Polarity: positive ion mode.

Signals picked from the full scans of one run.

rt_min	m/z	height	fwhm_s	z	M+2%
15.30	478.422	2.0e1	3	-	-
15.30	485.481	1.4e1	5	-	-
15.31	563.522	4.3e1	6	-	-
15.31	659.610	2.5e1	4	-	-
15.31	454.422	2.2e1	7	-	-
15.31	110.014	2.0e1	13	-	-
15.31	101.962	1.6e1	12	-	-
15.31	648.622	5.8e1	10	-	-
15.31	636.632	4.8e1	9	-	-
15.31	518.465	4.6e1	8	-	-
15.31	619.599	3.5e1	7	-	-
15.31	100.954	2.2e1	12	-	-
15.31	117.959	2.0e1	6	-	-
15.31	529.247	1.8e1	4	-	-
15.32	144.978	6.9e1	19	-	-
15.32	636.620	5.7e1	6	-	-
15.32	616.568	4.2e1	6	-	-
15.32	596.598	4.0e1	4	-	-
15.32	593.572	3.8e1	12	-	-
15.32	676.656	3.5e1	3	-	-
15.32	664.648	3.2e1	3	-	-
15.32	605.572	3.1e1	5	-	-
15.32	663.642	2.8e1	8	-	-
15.32	158.969	2.2e1	4	-	-
15.32	694.618	1.4e1	5	-	-
15.32	541.191	1.3e1	8	-	-
15.32	125.968	1.2e1	9	-	-
15.33	494.457	5.1e1	9	-	-
15.33	537.499	4.6e1	4	-	-
15.33	186.978	4.4e1	9	-	-
15.33	525.513	4.4e1	4	-	-
15.33	672.628	3.7e1	5	-	-
15.33	560.112	1.4e1	5	-	-
15.34	482.463	3.7e1	5	-	-
15.34	589.540	3.1e1	6	-	-
15.34	533.466	2.7e1	3	-	-
15.34	645.603	2.4e1	5	-	-
15.34	556.567	2.3e1	5	-	-
15.34	486.487	1.9e1	4	-	-
15.35	576.530	6.7e1	3	-	-
15.35	624.623	4.5e1	5	-	-
15.35	581.560	4.3e1	2	-	-
15.35	535.487	4.1e1	9	-	-
15.35	476.410	1.2e1	3	-	-
15.35	736.649	1.2e1	5	-	-
15.36	507.261	6.3e1	22	-	-
15.36	596.592	5.4e1	7	1	-
15.36	468.449	2.8e1	5	-	-
15.36	686.641	2.7e1	6	-	-
15.36	156.986	1.6e1	8	-	-
15.37	534.487	6.1e1	4	-	-
15.37	546.489	5.5e1	10	-	-
15.37	551.517	4.7e1	9	-	-
15.37	609.595	4.3e1	9	-	-
15.37	484.470	3.6e1	9	-	-
15.37	523.493	3.4e1	10	-	-
15.37	101.006	3.0e1	22	-	-
15.37	694.694	2.6e1	7	-	-
15.37	707.521	1.2e1	5	-	-
15.37	861.457	1.1e1	9	-	-
15.37	479.417	1.0e1	3	-	-
15.37	223.980	4.2e1	4	-	-
15.37	525.505	3.4e1	6	-	-
15.37	511.492	3.0e1	6	-	-
15.37	456.452	1.8e1	4	-	-
15.38	658.604	4.5e1	11	-	-
15.38	644.594	4.5e1	6	-	-
15.38	480.445	3.2e1	9	-	-
15.38	529.237	1.9e1	5	-	-
15.38	643.580	1.9e1	5	-	-
15.38	682.707	1.6e1	3	-	-
15.39	520.473	6.0e1	23	-	-
15.39	656.597	3.3e1	8	-	-
15.39	454.429	2.5e1	9	-	-
15.39	583.576	2.5e1	10	-	-
15.40	496.471	6.9e1	8	-	-
15.40	594.585	6.8e1	4	-	-
15.40	546.481	5.6e1	4	-	-
15.40	623.627	3.4e1	4	-	-
15.40	428.294	1.3e1	4	-	-
15.41	635.615	3.3e1	5	-	-
15.41	631.572	2.8e1	8	-	-
15.41	587.517	2.3e1	4	-	-
15.41	478.425	2.3e1	6	-	-
15.41	245.881	2.3e1	4	-	-
15.41	114.013	2.1e1	17	-	-
15.41	284.903	2.1e1	7	-	-
15.41	442.429	1.5e1	5	-	-
15.42	568.569	6.1e1	9	-	-
15.42	506.462	5.3e1	18	1	-
15.42	639.642	2.6e1	5	-	-
15.42	508.259	2.4e1	6	-	-
15.42	436.364	1.6e1	6	-	-
15.42	567.545	4.3e1	5	-	-
15.42	523.485	3.6e1	8	-	-
15.42	143.065	2.6e1	10	-	-
15.42	710.640	1.6e1	6	-	-
15.43	145.953	5.4e1	13	-	-
15.43	186.974	4.9e1	10	-	-
15.43	498.486	4.8e1	6	-	-
15.43	569.565	2.6e1	7	-	-
15.43	490.415	2.1e1	4	-	-
15.43	542.567	2.0e1	3	-	-
15.44	498.494	4.8e1	5	-	-
15.44	628.575	3.8e1	7	-	-
15.44	575.523	3.6e1	11	-	-
15.44	638.648	3.6e1	3	-	-
15.44	101.004	2.8e1	8	-	-
15.44	670.615	2.7e1	3	-	-
15.44	505.448	1.2e1	4	-	-
15.45	144.980	6.1e1	13	-	-
15.45	577.544	4.6e1	12	-	-
15.45	591.554	4.4e1	5	-	-
15.45	518.456	4.4e1	9	-	-
15.45	673.643	2.2e1	3	-	-
15.45	701.652	1.5e1	5	-	-
15.46	604.569	6.9e1	8	-	-
15.46	608.586	6.9e1	6	-	-
15.46	652.642	5.6e1	4	-	-
15.46	636.626	5.6e1	3	-	-
15.46	494.459	5.0e1	10	-	-
15.46	666.662	3.9e1	5	-	-
15.46	223.985	3.6e1	5	-	-
15.46	533.477	3.2e1	8	-	-
15.46	527.527	2.9e1	4	-	-
15.46	629.555	2.2e1	4	-	-
15.46	530.469	1.8e1	4	-	-
15.47	632.595	6.6e1	15	-	-
15.47	553.537	4.9e1	14	-	-
15.47	572.507	4.3e1	4	-	-
15.47	676.648	4.3e1	6	-	-
15.47	581.562	3.9e1	5	-	-
15.47	544.474	3.7e1	3	-	-
15.47	183.957	1.2e1	5	-	-
15.47	113.962	1.0e1	5	-	-
15.48	582.571	6.7e1	8	-	-
15.48	563.526	4.5e1	7	-	-
15.48	383.268	4.2e1	10	-	-
15.48	692.676	3.9e1	6	-	-
15.48	686.632	3.1e1	3	-	-
15.48	670.603	3.0e1	4	-	-
15.48	101.007	2.4e1	14	-	-
15.48	452.415	1.7e1	4	-	-
15.48	125.977	1.0e1	3	-	-
15.48	634.610	6.7e1	12	-	-
15.48	223.981	3.6e1	11	-	-
15.48	504.441	2.9e1	5	-	-
15.48	245.874	2.7e1	4	-	-
15.48	529.241	1.6e1	5	-	-
15.48	136.020	1.6e1	10	-	-
15.48	529.526	1.2e1	6	-	-
15.49	157.080	5.9e1	24	-	-
15.49	630.576	4.7e1	9	-	-
15.49	142.985	4.0e1	8	-	-
15.49	623.615	3.8e1	6	-	-
15.49	688.658	3.5e1	13	-	-
15.50	636.619	6.5e1	4	-	-
15.50	496.478	5.7e1	12	1	-
15.50	649.622	3.1e1	3	-	-
15.50	427.294	2.7e1	4	-	-
15.50	570.573	2.6e1	4	-	-
15.50	478.430	2.1e1	4	-	-
15.51	589.538	4.5e1	14	-	-
15.51	614.543	4.3e1	7	-	-
15.51	110.016	2.2e1	13	-	-
15.52	618.572	6.7e1	6	-	-
15.52	539.525	5.0e1	21	-	-
15.52	651.640	3.4e1	16	-	-
15.52	642.573	3.3e1	6	-	-
15.52	663.646	3.2e1	7	-	-
15.52	158.962	3.2e1	9	-	-
15.52	584.503	2.5e1	9	-	-
15.52	514.518	2.5e1	4	-	-
15.52	507.455	2.3e1	6	-	-
15.52	643.594	1.9e1	4	-	-
15.53	712.656	2.6e1	6	-	-
15.53	469.450	1.5e1	3	-	-
15.53	557.450	1.4e1	5	-	-
15.53	585.617	1.3e1	4	-	-
15.53	588.540	6.1e1	6	-	-
15.53	600.536	4.8e1	4	-	-
15.53	511.504	3.2e1	5	-	-
15.53	629.568	2.5e1	2	-	-
15.53	533.469	2.4e1	6	-	-
15.53	499.484	2.1e1	8	-	-
15.53	765.446	1.7e1	5	-	-
15.53	529.229	1.6e1	6	-	-
15.54	610.598	6.4e1	8	-	-
15.54	512.503	6.1e1	39	-	-
15.54	674.637	4.9e1	11	1	-
15.54	480.437	3.5e1	7	-	-
15.54	573.504	2.4e1	4	-	-
15.54	559.492	1.8e1	4	-	-
15.54	554.416	1.2e1	4	-	-
15.55	506.459	4.5e1	14	-	-
15.55	676.658	3.7e1	7	1	-
15.55	457.311	2.8e1	4	-	-
15.55	306.884	1.8e1	7	-	-
15.55	449.347	1.2e1	4	-	-
15.56	650.638	6.1e1	25	-	-
15.56	662.637	5.4e1	9	-	-
15.56	549.499	5.0e1	7	-	-
15.56	664.662	4.8e1	4	-	-
15.56	243.878	4.7e1	13	-	-
15.56	575.514	3.8e1	6	-	-
15.56	226.943	2.7e1	4	-	-
15.56	483.474	1.6e1	6	-	-
15.56	442.439	1.4e1	6	-	-
15.56	619.417	1.2e1	5	-	-
15.57	621.597	4.4e1	9	-	-
15.57	654.618	4.3e1	6	-	-
15.57	492.447	3.0e1	12	-	-
15.57	143.066	2.9e1	3	-	-
15.57	521.468	2.8e1	8	-	-
15.57	720.714	2.3e1	9	-	-
15.58	596.597	6.6e1	4	-	-
15.58	648.622	5.7e1	13	-	-
15.58	112.512	5.2e1	8	-	-
15.58	482.452	4.7e1	4	-	-
15.58	635.605	4.2e1	8	-	-
15.58	561.503	3.5e1	7	-	-
15.58	115.962	2.9e1	15	-	-
15.58	245.878	1.7e1	4	-	-
15.58	667.688	1.6e1	5	-	-
15.59	582.583	6.5e1	5	-	-
15.59	535.500	3.4e1	2	-	-
15.59	544.473	3.2e1	2	-	-
15.59	507.447	2.8e1	3	-	-
15.59	659.603	2.7e1	3	-	-
15.59	657.598	2.3e1	6	-	-
15.59	537.506	4.5e1	19	-	-
15.59	666.662	3.9e1	4	-	-
15.59	186.979	3.7e1	18	-	-
15.59	138.977	2.5e1	7	-	-
15.59	100.959	1.3e1	7	-	-
15.60	141.980	6.6e1	9	-	-
15.60	145.950	4.4e1	5	-	-
15.60	688.639	4.3e1	6	-	-
15.60	642.585	4.1e1	16	-	-
15.60	563.519	4.1e1	3	-	-
15.60	484.476	3.7e1	6	-	-
15.60	527.522	3.3e1	3	-	-
15.60	408.345	2.2e1	4	-	-
15.60	456.448	2.0e1	7	-	-
15.60	442.426	1.5e1	4	-	-
15.61	614.539	4.4e1	4	-	-
15.61	532.473	4.1e1	13	-	-
15.61	472.478	1.5e1	5	-	-
15.62	624.612	6.2e1	6	-	-
15.62	140.989	6.0e1	9	-	-
15.62	157.077	6.0e1	5	-	-
15.62	619.578	4.9e1	4	-	-
15.62	609.596	4.8e1	8	-	-
15.62	511.481	3.5e1	6	-	-
15.62	504.440	2.7e1	3	-	-
15.62	746.727	1.5e1	4	-	-
15.63	652.641	5.2e1	7	-	-
15.63	628.564	5.0e1	11	1	-
15.63	182.960	4.6e1	4	-	-
15.63	656.598	3.9e1	8	-	-
15.63	605.576	3.9e1	4	-	-
15.63	101.962	1.1e1	4	-	-
15.63	741.690	1.0e1	3	-	-
15.64	555.549	4.5e1	6	-	-
15.64	507.258	3.6e1	7	-	-
15.64	470.452	2.4e1	11	-	-
15.64	712.690	2.2e1	4	-	-
15.64	635.613	3.8e1	4	-	-
15.64	547.481	3.0e1	6	-	-
15.64	521.465	2.8e1	4	-	-
15.65	615.553	3.8e1	5	-	-
15.65	559.484	2.9e1	4	-	-
15.65	142.989	2.7e1	9	-	-
15.66	565.536	5.9e1	14	-	-
15.66	672.614	3.9e1	4	-	-
15.66	647.597	3.3e1	5	-	-
15.66	478.435	2.2e1	6	-	-
15.66	454.430	2.1e1	12	-	-
15.66	443.318	1.4e1	3	-	-
15.67	498.489	4.9e1	12	-	-
15.67	678.672	4.8e1	6	-	-
15.67	690.676	4.3e1	3	-	-
15.67	549.509	3.7e1	5	-	-
15.67	649.617	3.6e1	8	-	-
15.67	541.545	3.4e1	7	-	-
15.67	645.591	2.9e1	8	-	-
15.67	659.623	2.6e1	5	-	-
15.68	624.617	6.7e1	4	-	-
15.68	587.520	3.3e1	6	-	-
15.68	625.634	3.3e1	4	-	-
15.68	597.593	3.2e1	4	-	-
15.68	490.435	1.8e1	4	-	-
15.69	680.680	3.3e1	4	-	-
15.69	468.440	2.7e1	4	-	-
15.69	138.972	2.2e1	8	-	-
15.69	485.466	1.4e1	4	-	-
15.69	569.572	4.3e1	6	-	-
15.69	719.694	1.7e1	5	-	-
15.69	573.389	1.6e1	3	-	-
15.69	442.427	1.5e1	4	-	-
15.70	526.523	6.5e1	6	1	-
15.70	662.640	6.3e1	8	-	-
15.70	579.549	5.5e1	9	-	-
15.70	591.554	5.1e1	5	-	-
15.70	541.532	4.1e1	3	-	-
15.70	639.637	3.0e1	8	-	-
15.70	480.439	2.8e1	5	-	-
15.70	504.443	2.1e1	4	-	-
15.70	765.452	2.1e1	6	-	-
15.70	110.013	2.0e1	7	-	-
15.70	744.719	1.7e1	5	-	-
15.70	683.631	1.5e1	6	-	-
15.71	532.478	5.3e1	4	-	-
15.71	563.520	4.9e1	6	-	-
15.71	518.458	3.5e1	10	-	-
15.71	507.251	2.8e1	6	-	-
15.71	673.624	2.7e1	6	-	-
15.71	712.648	2.3e1	9	-	-
15.72	676.652	6.1e1	6	-	-
15.72	591.546	5.9e1	10	-	-
15.72	567.550	5.8e1	15	-	-
15.72	664.647	5.1e1	2	-	-
15.72	586.521	5.1e1	15	-	-
15.72	575.518	4.4e1	7	-	-
15.72	656.585	3.9e1	5	-	-
15.73	674.641	4.5e1	3	-	-
15.73	704.675	3.7e1	4	-	-
15.73	514.530	2.6e1	6	-	-
15.73	101.503	2.5e1	7	-	-
15.73	141.952	2.4e1	5	-	-
15.73	640.530	2.3e1	4	-	-
15.73	516.439	2.2e1	4	-	-
15.73	100.953	1.2e1	6	-	-
15.74	589.527	5.2e1	6	-	-
15.74	141.978	4.9e1	4	-	-
15.74	628.572	4.6e1	4	-	-
15.74	665.651	4.1e1	11	-	-
15.74	482.461	4.0e1	10	-	-
15.74	486.495	2.5e1	9	-	-
15.74	765.436	1.8e1	9	-	-
15.74	487.360	1.1e1	5	-	-
15.75	624.632	6.8e1	4	-	-
15.75	630.575	6.0e1	13	-	-
15.75	577.539	5.9e1	5	-	-
15.75	614.537	4.7e1	5	-	-
15.75	558.486	3.7e1	8	-	-
15.75	535.503	3.4e1	4	-	-
15.75	158.960	2.6e1	10	-	-
15.75	607.581	6.1e1	14	-	-
15.75	595.586	4.8e1	3	-	-
15.75	589.539	3.9e1	8	-	-
15.75	706.689	3.4e1	5	-	-
15.75	561.493	3.2e1	5	-	-
15.75	145.953	2.9e1	6	-	-
15.75	495.449	1.9e1	5	-	-
15.76	526.515	6.8e1	11	-	-
15.76	686.642	4.6e1	6	-	-
15.76	226.944	4.6e1	4	-	-
15.76	499.497	1.7e1	3	-	-
15.76	165.985	1.4e1	4	-	-
15.77	496.475	6.3e1	8	-	-
15.77	678.654	4.9e1	3	-	-
15.77	140.995	4.7e1	3	-	-
15.77	692.663	4.3e1	3	-	-
15.77	537.512	4.0e1	3	-	-
15.77	523.492	3.3e1	10	-	-
15.77	732.714	2.1e1	5	-	-
15.77	265.947	1.6e1	6	-	-
15.78	666.637	4.7e1	5	-	-
15.78	528.531	3.4e1	4	-	-
15.78	684.635	3.3e1	7	1	-
15.78	492.437	2.8e1	4	-	-
15.78	497.472	2.4e1	11	-	-
15.78	729.682	2.0e1	6	-	-
15.78	756.710	1.4e1	6	-	-
15.78	170.096	1.1e1	4	-	-
15.79	676.643	5.3e1	5	-	-
15.79	556.573	4.0e1	7	-	-
15.79	243.878	2.4e1	5	-	-
15.79	766.692	1.4e1	7	-	-
15.79	114.009	1.0e1	5	-	-
15.80	658.603	5.8e1	12	-	-
15.80	563.512	4.1e1	6	-	-
15.80	529.369	3.4e1	8	-	-
15.80	601.525	3.2e1	4	-	-
15.80	521.485	2.8e1	4	-	-
15.80	430.902	2.4e1	6	-	-
15.80	615.541	3.8e1	8	-	-
15.80	702.658	3.5e1	8	-	-
15.80	100.007	2.3e1	12	-	-
15.80	699.644	2.3e1	8	-	-
15.80	707.715	1.9e1	5	-	-
15.80	713.662	1.5e1	6	-	-
15.80	491.422	1.1e1	5	-	-
15.81	496.469	5.6e1	12	-	-
15.81	555.557	4.6e1	4	-	-
15.81	443.317	2.0e1	5	-	-
15.81	456.439	2.0e1	7	-	-
15.81	110.017	1.9e1	3	-	-
15.82	628.560	5.2e1	14	-	-
